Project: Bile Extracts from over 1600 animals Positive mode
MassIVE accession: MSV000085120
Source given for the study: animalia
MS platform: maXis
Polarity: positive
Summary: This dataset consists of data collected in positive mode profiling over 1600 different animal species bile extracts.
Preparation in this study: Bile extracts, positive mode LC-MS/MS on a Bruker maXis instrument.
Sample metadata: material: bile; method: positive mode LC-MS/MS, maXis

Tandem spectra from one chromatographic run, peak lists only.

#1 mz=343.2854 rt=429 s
184.072 (100), 327.077 (57), 264.271 (53), 125.001 (13), 264.237 (12), 328.085 (12), 185.080 (9), 265.270 (8), 327.033 (8), 256.257 (8), 153.056 (6), 185.059 (5), 130.112 (5), 111.116 (4), 276.042 (4), 237.233 (4)

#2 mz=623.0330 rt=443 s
540.007 (100), 623.030 (81), 558.009 (34), 477.984 (30), 393.973 (27), 455.988 (24), 475.990 (22), 413.977 (18), 415.973 (15), 289.940 (13), 331.954 (12), 353.952 (12), 351.955 (11), 541.006 (9), 333.952 (8), 457.979 (8), 287.948 (7), 411.977 (7), 309.953 (7), 478.993 (7), 290.916 (7), 539.894 (6), 291.943 (6), 311.947 (6), 245.936 (6), 373.964 (5), 496.006 (5), 416.954 (5), 292.925 (5), 371.968 (5), 168.005 (5), 248.980 (5), 269.935 (5), 329.955 (4), 519.999 (4), 248.917 (4)

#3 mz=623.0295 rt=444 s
623.033 (100), 540.008 (90), 477.987 (43), 455.987 (28), 393.970 (27), 475.992 (24), 558.013 (24), 413.978 (16), 351.957 (13), 415.967 (12), 331.955 (12), 541.015 (10), 373.966 (8), 287.948 (8), 395.968 (7), 125.993 (7), 478.993 (7), 269.932 (7), 267.940 (6), 457.981 (6), 290.915 (6), 311.954 (6), 329.960 (6), 353.962 (5), 289.949 (4), 333.949 (4), 394.974 (4), 391.980 (4), 245.938 (4), 291.932 (4), 414.973 (4), 254.905 (4), 393.901 (4), 476.994 (4), 268.930 (4), 246.922 (4)

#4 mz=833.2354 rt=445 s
184.075 (100), 355.065 (16), 239.094 (10), 299.063 (10), 185.074 (7), 652.592 (7), 776.593 (6), 357.068 (6), 167.051 (5), 649.517 (4), 356.078 (4), 773.520 (4), 225.040 (4), 301.065 (3), 359.026 (3), 356.053 (3), 429.085 (3), 168.060 (2), 415.037 (2), 651.537 (2), 303.027 (2), 650.501 (2), 778.593 (2), 300.067 (2)

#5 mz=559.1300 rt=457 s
559.131 (100), 301.063 (7), 359.058 (4), 358.054 (3), 184.081 (3), 225.051 (3), 223.061 (3), 357.075 (3), 300.053 (2), 355.070 (2), 301.033 (2), 227.031 (2), 158.959 (2), 374.075 (2)

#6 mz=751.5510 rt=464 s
184.074 (100), 361.277 (14), 185.077 (11), 385.269 (9), 609.524 (7), 390.269 (5), 203.177 (5), 610.530 (5), 279.270 (5), 161.137 (5), 354.273 (4), 164.011 (4), 386.276 (4), 362.276 (4), 125.000 (4), 704.480 (3), 120.967 (3), 135.118 (3), 107.086 (3), 330.258 (3), 609.397 (3), 104.105 (3), 109.100 (2), 175.144 (2), 391.260 (2), 269.231 (2), 292.269 (2), 169.087 (2), 147.122 (2)

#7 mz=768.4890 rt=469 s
184.073 (100), 768.496 (42), 185.079 (10), 185.990 (8), 164.004 (7), 226.956 (7), 203.182 (7), 167.979 (6), 727.463 (5), 729.477 (5), 463.219 (4), 626.528 (4), 120.965 (4), 631.517 (4), 226.012 (4), 341.297 (3), 625.486 (3), 124.999 (3), 186.085 (3), 349.204 (3), 609.491 (3), 629.582 (3), 107.075 (3), 725.475 (3), 269.216 (3), 183.994 (2), 270.986 (2), 155.011 (2), 111.119 (2), 708.476 (2), 440.870 (2), 142.954 (2), 161.091 (2), 373.088 (2), 570.356 (2), 109.093 (2)

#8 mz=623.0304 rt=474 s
540.005 (100), 623.030 (64), 477.991 (32), 475.993 (29), 558.014 (26), 415.973 (21), 455.985 (20), 393.974 (19), 413.978 (18), 331.950 (16), 184.070 (14), 541.004 (11), 289.943 (9), 351.962 (9), 478.990 (9), 457.980 (8), 329.960 (8), 539.907 (7), 311.945 (7), 274.938 (6), 559.016 (6), 373.964 (6), 247.934 (6), 354.937 (6), 349.964 (5), 291.940 (5), 269.930 (5), 602.028 (4), 186.958 (4), 395.955 (4), 287.941 (4), 371.973 (4), 413.927 (4), 477.003 (4), 125.993 (4), 333.944 (4)

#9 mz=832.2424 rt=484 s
184.074 (100), 355.066 (16), 239.095 (12), 299.060 (11), 167.057 (7), 184.038 (7), 185.077 (6), 146.983 (6), 300.059 (4), 357.066 (4), 429.084 (4), 359.028 (4), 356.058 (4), 776.598 (3), 281.048 (3), 415.030 (3), 652.610 (3), 225.042 (2), 285.010 (2), 373.081 (2), 167.990 (2), 653.611 (2), 650.570 (2)

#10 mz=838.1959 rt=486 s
184.074 (100), 838.200 (29), 185.078 (15), 652.599 (12), 146.982 (11), 776.593 (10), 357.062 (10), 355.065 (8), 653.556 (7), 768.501 (7), 777.591 (6), 776.538 (5), 835.671 (5), 769.513 (5), 779.587 (4), 654.609 (4), 226.948 (4), 341.301 (4), 835.533 (4), 240.103 (4), 655.595 (4), 359.022 (3), 776.478 (3), 651.534 (3), 361.025 (3), 225.041 (3), 356.038 (3), 723.509 (3), 540.459 (3), 109.109 (3), 247.099 (3), 299.053 (3), 239.099 (3), 152.062 (3), 206.051 (3), 239.078 (2)

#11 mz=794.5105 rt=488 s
184.074 (100), 185.079 (11), 794.505 (10), 125.002 (5), 664.458 (4), 185.987 (4), 657.497 (4), 167.983 (4), 216.919 (3), 146.944 (3), 724.548 (3), 146.983 (3), 542.492 (3), 723.550 (3), 540.481 (3), 665.480 (3), 666.454 (3), 541.468 (3), 614.484 (3), 613.448 (3), 184.020 (3), 668.475 (2), 167.961 (2), 540.440 (2), 388.859 (2), 727.567 (2)

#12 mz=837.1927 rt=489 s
184.074 (100), 837.204 (17), 185.071 (8), 652.598 (8), 146.984 (7), 776.591 (7), 299.062 (7), 653.595 (6), 357.065 (5), 651.533 (4), 239.097 (4), 654.619 (4), 226.952 (4), 355.072 (4), 356.072 (3), 778.592 (3), 149.044 (3), 835.650 (3), 223.085 (3), 540.471 (3), 768.522 (3), 167.059 (3), 121.105 (2), 768.481 (2), 777.579 (2), 723.538 (2), 208.006 (2)

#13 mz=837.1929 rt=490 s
184.074 (100), 837.191 (29), 299.061 (10), 185.073 (9), 652.606 (6), 239.093 (6), 146.976 (6), 226.954 (5), 653.615 (5), 776.597 (5), 652.552 (5), 355.064 (5), 776.546 (4), 356.073 (4), 770.530 (4), 777.554 (4), 207.993 (3), 768.531 (3), 651.500 (3), 167.058 (3), 240.094 (3), 835.671 (3), 359.030 (3), 300.059 (3), 655.494 (3), 125.005 (3), 654.550 (2), 654.598 (2), 344.983 (2), 779.617 (2), 360.024 (2), 225.047 (2), 651.443 (2), 664.488 (2), 540.491 (2)

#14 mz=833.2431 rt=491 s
184.074 (100), 355.070 (24), 299.062 (19), 239.094 (16), 652.591 (9), 300.062 (9), 359.034 (9), 185.076 (7), 777.599 (6), 240.088 (6), 415.036 (5), 225.048 (5), 356.051 (5), 776.587 (5), 357.067 (4), 360.024 (4), 345.980 (4), 146.983 (3), 221.080 (3), 650.586 (3), 167.055 (3), 416.032 (3), 281.053 (3), 430.087 (3), 361.029 (3), 313.116 (3), 149.036 (3), 768.489 (3), 649.496 (3), 418.935 (3), 285.005 (2), 344.972 (2), 778.627 (2), 357.028 (2), 104.109 (2), 774.581 (2)

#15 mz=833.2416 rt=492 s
184.075 (100), 355.068 (18), 239.096 (17), 185.079 (12), 356.071 (11), 299.065 (9), 167.057 (7), 652.599 (6), 300.064 (5), 776.580 (4), 415.034 (4), 357.068 (4), 225.042 (4), 417.046 (4), 146.983 (4), 429.079 (4), 285.011 (3), 359.033 (3), 149.050 (3), 357.045 (3), 221.088 (3), 374.082 (3), 418.987 (3), 359.009 (3), 240.098 (2), 653.600 (2), 184.018 (2), 416.049 (2), 416.020 (2), 150.053 (2), 301.047 (2), 373.074 (2)

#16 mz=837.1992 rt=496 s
184.075 (100), 837.190 (35), 652.601 (11), 239.097 (11), 355.068 (9), 185.077 (9), 357.077 (8), 299.060 (7), 776.584 (6), 146.986 (6), 652.537 (5), 777.593 (5), 300.060 (5), 835.669 (5), 356.057 (5), 301.059 (4), 770.512 (4), 778.584 (4), 653.614 (4), 651.537 (4), 167.059 (4), 226.953 (4), 184.027 (4), 768.491 (4), 285.012 (3), 415.042 (3), 302.070 (3), 360.032 (3), 777.512 (3), 169.055 (3), 227.032 (3), 359.033 (3), 651.488 (3), 226.052 (3), 186.082 (3), 654.575 (3)

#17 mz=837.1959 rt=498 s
184.074 (100), 837.197 (33), 652.598 (13), 185.079 (12), 167.059 (9), 355.072 (9), 146.986 (9), 776.593 (9), 356.071 (8), 835.663 (7), 653.596 (7), 770.493 (6), 299.063 (6), 239.093 (6), 654.601 (5), 301.065 (5), 768.485 (5), 653.552 (4), 652.547 (4), 651.556 (4), 300.064 (4), 357.062 (4), 778.570 (3), 226.950 (3), 723.540 (3), 771.513 (3), 360.017 (2), 361.030 (2), 777.590 (2), 650.586 (2), 418.033 (2), 429.075 (2), 225.047 (2)

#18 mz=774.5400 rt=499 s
184.074 (100), 164.009 (23), 731.500 (10), 120.968 (9), 185.077 (9), 729.481 (8), 731.455 (8), 732.518 (8), 774.541 (7), 633.502 (7), 631.509 (7), 361.269 (6), 772.528 (6), 611.541 (5), 387.283 (5), 463.223 (5), 732.469 (5), 635.517 (4), 634.512 (4), 632.502 (4), 730.483 (3), 226.950 (3), 729.390 (3), 612.553 (3), 416.298 (3), 771.511 (3), 203.176 (3), 145.998 (3), 135.115 (2), 97.104 (2), 146.981 (2), 362.265 (2), 733.498 (2), 121.103 (2), 133.099 (2), 175.148 (2)

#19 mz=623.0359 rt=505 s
540.010 (100), 623.034 (97), 477.993 (38), 558.016 (37), 455.991 (33), 475.984 (30), 393.974 (23), 415.973 (22), 413.977 (19), 331.948 (18), 289.948 (16), 541.011 (15), 184.076 (15), 351.964 (15), 457.995 (11), 290.924 (11), 125.996 (10), 204.975 (10), 226.954 (9), 411.982 (9), 559.008 (9), 478.984 (8), 243.944 (7), 292.918 (7), 391.975 (7), 395.979 (7), 353.963 (7), 475.932 (6), 371.966 (6), 393.895 (6), 373.971 (5), 349.965 (5), 416.961 (5), 274.917 (5), 269.944 (5), 329.953 (5)

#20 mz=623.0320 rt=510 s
623.032 (100), 540.003 (95), 477.991 (36), 558.018 (32), 393.971 (31), 475.991 (19), 455.982 (17), 351.960 (14), 541.002 (13), 413.959 (13), 331.953 (13), 373.970 (12), 290.933 (10), 415.965 (9), 457.988 (9), 309.952 (9), 289.941 (7), 416.952 (7), 287.949 (7), 352.945 (7), 393.901 (7), 248.983 (7), 395.969 (7), 557.907 (6), 415.931 (6), 184.891 (6), 216.922 (6), 411.979 (6), 559.008 (5), 206.971 (5), 103.012 (5), 353.962 (5), 158.959 (5), 204.975 (5), 292.926 (5), 475.941 (5)

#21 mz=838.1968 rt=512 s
184.073 (100), 838.198 (54), 652.593 (13), 146.982 (13), 239.098 (10), 776.571 (9), 652.543 (9), 355.064 (9), 226.946 (8), 356.075 (8), 301.054 (6), 357.075 (6), 185.078 (6), 777.588 (6), 299.066 (5), 835.671 (5), 653.534 (5), 651.528 (5), 653.615 (5), 770.498 (5), 359.026 (5), 208.006 (5), 768.479 (5), 167.057 (4), 264.274 (4), 653.589 (4), 417.033 (4), 285.006 (4), 508.576 (4), 778.594 (4), 654.609 (3), 775.604 (3), 167.984 (3), 782.517 (3), 362.044 (3), 509.549 (3)

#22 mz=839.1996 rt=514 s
184.076 (100), 837.199 (55), 839.193 (33), 146.983 (10), 837.097 (10), 654.617 (7), 777.602 (6), 226.949 (6), 776.579 (6), 768.486 (6), 299.061 (5), 301.054 (5), 185.073 (5), 239.094 (5), 654.550 (5), 242.087 (5), 778.586 (5), 837.684 (5), 651.555 (4), 653.584 (4), 779.616 (4), 240.102 (4), 300.066 (4), 653.545 (4), 835.681 (4), 651.511 (4), 836.656 (4), 652.435 (4), 652.550 (4), 357.072 (4), 300.042 (3), 770.530 (3), 158.966 (3), 783.542 (3), 264.264 (3), 357.030 (3)

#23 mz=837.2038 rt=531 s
837.195 (100), 184.070 (64), 355.072 (36), 299.058 (30), 239.097 (27), 225.044 (22), 226.954 (21), 356.066 (21), 357.069 (16), 359.028 (15), 167.054 (14), 650.582 (14), 300.061 (13), 301.063 (13), 652.584 (12), 285.011 (12), 146.985 (12), 361.026 (11), 301.043 (11), 240.087 (11), 358.063 (10), 303.021 (10), 776.553 (8), 226.042 (7), 360.048 (7), 158.962 (7), 185.075 (7), 281.059 (7), 419.982 (6), 373.077 (6), 651.529 (6), 782.533 (6), 415.039 (6), 835.656 (6), 778.589 (6), 223.066 (6)

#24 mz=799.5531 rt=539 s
184.074 (100), 226.951 (23), 797.524 (16), 621.480 (12), 164.009 (11), 167.980 (9), 146.987 (9), 659.524 (8), 158.967 (8), 166.024 (7), 200.958 (7), 745.494 (7), 796.523 (7), 657.540 (6), 362.934 (6), 327.805 (5), 185.023 (5), 320.856 (5), 185.081 (5), 105.072 (5), 158.949 (5), 140.056 (4), 124.991 (4), 162.014 (4), 167.046 (4), 255.223 (4), 524.719 (4)

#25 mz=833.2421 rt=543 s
299.062 (100), 355.070 (95), 239.097 (74), 184.077 (41), 167.058 (40), 356.073 (35), 226.952 (31), 359.031 (27), 225.042 (26), 285.007 (21), 373.081 (19), 300.059 (18), 357.069 (18), 429.092 (17), 240.086 (16), 146.985 (14), 301.059 (14), 281.049 (13), 415.040 (13), 355.005 (12), 374.083 (12), 652.605 (11), 416.042 (10), 301.038 (10), 503.084 (9), 774.611 (9), 241.099 (9), 830.566 (9), 360.036 (9), 648.486 (9), 431.088 (9), 831.558 (8), 650.549 (8), 651.589 (8), 776.573 (8), 369.130 (8)

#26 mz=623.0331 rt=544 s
623.032 (100), 540.006 (96), 558.018 (32), 477.993 (28), 216.921 (22), 415.971 (21), 455.992 (21), 393.966 (21), 455.969 (20), 475.976 (18), 158.963 (15), 413.971 (14), 559.024 (12), 541.025 (12), 331.951 (12), 200.953 (11), 290.928 (11), 289.942 (10), 414.980 (10), 311.298 (9), 476.996 (9), 340.355 (9), 349.969 (9), 292.925 (8), 351.959 (8), 542.008 (8), 267.938 (8), 395.965 (8), 371.966 (8), 226.956 (7), 372.953 (7), 125.991 (7), 391.978 (7), 245.942 (6), 540.978 (6), 284.820 (6)

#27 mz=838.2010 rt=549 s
838.198 (100), 226.951 (53), 239.095 (32), 357.066 (20), 356.069 (19), 184.078 (17), 358.055 (16), 301.060 (15), 362.928 (15), 300.039 (14), 270.981 (13), 355.063 (13), 430.909 (12), 240.099 (11), 285.012 (11), 363.035 (11), 652.590 (11), 225.056 (10), 294.932 (10), 299.066 (10), 361.030 (10), 652.536 (10), 241.085 (10), 305.021 (9), 300.066 (9), 770.502 (9), 359.022 (9), 216.921 (8), 226.875 (8), 836.656 (8), 158.957 (8), 200.954 (8), 360.029 (8), 303.056 (7), 373.079 (7), 216.940 (7)

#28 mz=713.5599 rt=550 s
285.196 (100), 343.223 (20), 286.196 (19), 711.574 (17), 344.225 (10), 165.092 (9), 226.953 (8), 713.555 (7), 711.441 (7), 343.194 (7), 146.987 (6), 287.208 (6), 292.302 (6), 135.005 (5), 270.180 (5), 270.147 (5), 325.221 (5), 276.876 (5), 216.926 (5), 488.500 (4), 123.117 (4), 240.164 (4), 107.079 (4), 345.162 (4), 164.923 (3), 258.192 (3), 709.828 (3)

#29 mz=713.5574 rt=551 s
285.195 (100), 343.225 (31), 286.200 (26), 711.567 (19), 713.551 (14), 344.221 (12), 229.135 (10), 325.196 (9), 285.124 (6), 285.100 (5), 711.399 (4), 337.407 (3), 165.090 (3), 287.203 (3), 183.106 (3), 270.171 (3), 345.231 (3), 164.918 (3), 165.159 (3), 264.116 (3), 286.107 (3)

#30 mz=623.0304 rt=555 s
540.006 (100), 623.028 (76), 477.984 (43), 393.969 (41), 558.019 (35), 351.961 (26), 331.951 (25), 455.989 (25), 475.998 (25), 216.928 (23), 226.949 (21), 413.966 (20), 539.925 (17), 541.010 (17), 309.955 (12), 559.030 (12), 395.968 (10), 311.296 (10), 158.966 (10), 334.929 (10), 292.884 (9), 391.974 (9), 274.939 (9), 149.950 (9), 457.965 (9), 415.962 (8), 301.141 (8), 456.987 (8), 477.935 (8), 351.926 (8), 268.924 (7), 247.931 (7), 145.006 (7), 246.967 (7), 289.927 (7), 392.026 (6)

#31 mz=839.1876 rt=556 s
837.192 (100), 839.191 (57), 226.950 (24), 158.965 (19), 362.914 (18), 357.063 (14), 184.076 (13), 837.055 (12), 240.104 (9), 358.058 (9), 167.056 (8), 241.086 (7), 837.005 (7), 300.065 (7), 104.997 (7), 168.052 (7), 346.968 (6), 837.681 (6), 301.058 (6), 356.074 (6), 836.656 (6), 485.237 (6), 768.506 (5), 359.005 (5), 776.588 (5), 295.974 (5), 489.008 (5), 836.483 (5), 169.060 (5), 779.569 (5), 200.956 (5), 294.926 (5), 430.902 (5), 294.949 (5), 361.016 (5), 324.899 (5)

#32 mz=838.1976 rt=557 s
838.196 (100), 226.952 (44), 301.062 (38), 300.057 (37), 362.930 (21), 357.074 (17), 430.913 (16), 241.091 (14), 294.944 (14), 299.058 (13), 285.008 (12), 167.059 (12), 356.058 (11), 360.036 (11), 415.041 (11), 146.986 (8), 239.099 (8), 359.068 (8), 355.078 (8), 359.022 (7), 299.997 (7), 358.070 (7), 776.578 (7), 772.520 (7), 225.039 (7), 419.025 (7), 312.049 (7), 135.004 (6), 364.024 (6), 526.242 (6), 302.047 (6), 358.030 (6), 216.934 (6), 539.037 (6), 655.614 (6), 429.082 (6)

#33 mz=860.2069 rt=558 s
857.208 (100), 858.196 (73), 856.209 (46), 226.955 (22), 860.215 (14), 216.924 (11), 857.731 (10), 855.943 (9), 158.965 (8), 856.995 (8), 146.978 (8), 200.960 (7), 226.928 (7), 858.034 (6), 164.019 (6), 420.889 (5), 352.893 (5), 794.495 (5), 856.724 (5), 120.073 (4), 430.921 (4), 336.920 (4), 352.815 (4)

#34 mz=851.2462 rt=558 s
355.055 (100), 226.950 (89), 359.021 (88), 371.098 (74), 356.061 (72), 360.034 (69), 299.043 (54), 415.044 (38), 357.073 (36), 223.053 (33), 285.017 (33), 184.074 (32), 270.956 (30), 431.074 (30), 384.856 (29), 371.065 (29), 216.920 (29), 303.017 (29), 355.113 (27), 792.609 (24), 304.021 (24), 359.988 (24), 310.941 (23), 334.940 (23)

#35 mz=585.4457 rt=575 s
585.446 (100), 529.376 (8), 226.947 (5), 184.888 (5), 511.360 (4), 530.382 (4), 135.009 (4), 158.963 (4), 511.313 (3), 295.099 (2)

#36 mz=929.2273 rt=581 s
929.224 (100), 355.069 (13), 226.949 (7), 361.032 (5), 359.031 (5), 357.053 (4), 360.020 (4), 299.065 (4), 371.099 (3), 429.093 (3), 356.068 (3), 216.924 (3), 300.072 (3), 556.857 (3), 374.084 (2), 431.080 (2), 373.037 (2), 372.050 (2), 223.062 (2), 300.035 (2), 857.769 (2), 355.029 (2), 281.048 (2), 358.069 (2), 420.897 (2), 218.923 (2), 226.034 (2), 219.274 (2), 200.946 (2), 727.459 (2), 167.063 (2), 294.946 (2), 146.986 (2), 215.262 (2), 301.043 (2), 224.070 (2)

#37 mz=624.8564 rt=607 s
622.020 (100), 216.918 (30), 623.042 (27), 539.996 (18), 477.977 (13), 226.935 (11), 475.988 (11), 226.961 (10), 158.968 (9), 558.033 (8), 301.136 (8), 413.959 (8), 457.992 (7), 289.938 (7), 329.974 (7), 621.433 (6), 455.993 (6), 309.897 (6), 557.999 (6), 200.964 (5), 622.976 (5), 353.957 (5), 228.004 (5), 519.993 (5), 622.502 (5), 331.953 (5), 393.969 (5)

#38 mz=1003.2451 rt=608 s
1003.254 (100), 355.073 (25), 226.953 (16), 299.066 (14), 371.105 (12), 357.058 (12), 372.102 (9), 223.060 (8), 375.079 (6), 359.037 (6), 167.062 (6), 225.044 (6), 356.065 (6), 429.095 (6), 430.917 (5), 373.080 (5), 999.848 (4), 300.054 (4), 360.043 (4), 361.015 (4)

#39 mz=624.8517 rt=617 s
622.031 (100), 623.041 (24), 226.956 (17), 158.964 (13), 540.014 (13), 558.013 (11), 216.924 (11), 621.907 (10), 477.984 (10), 301.137 (8), 557.983 (8), 311.295 (7), 162.050 (5), 421.230 (5), 393.971 (5), 331.946 (4), 541.012 (4), 270.982 (4), 148.042 (4), 184.892 (4), 200.943 (4), 299.181 (4), 125.995 (4), 395.955 (4), 105.983 (4), 539.866 (4), 477.008 (4), 539.932 (4)

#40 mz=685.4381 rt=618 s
685.430 (100), 226.947 (14), 414.972 (11), 317.204 (9), 158.943 (9), 158.972 (8), 287.145 (6), 175.041 (6), 317.171 (5), 301.011 (5)
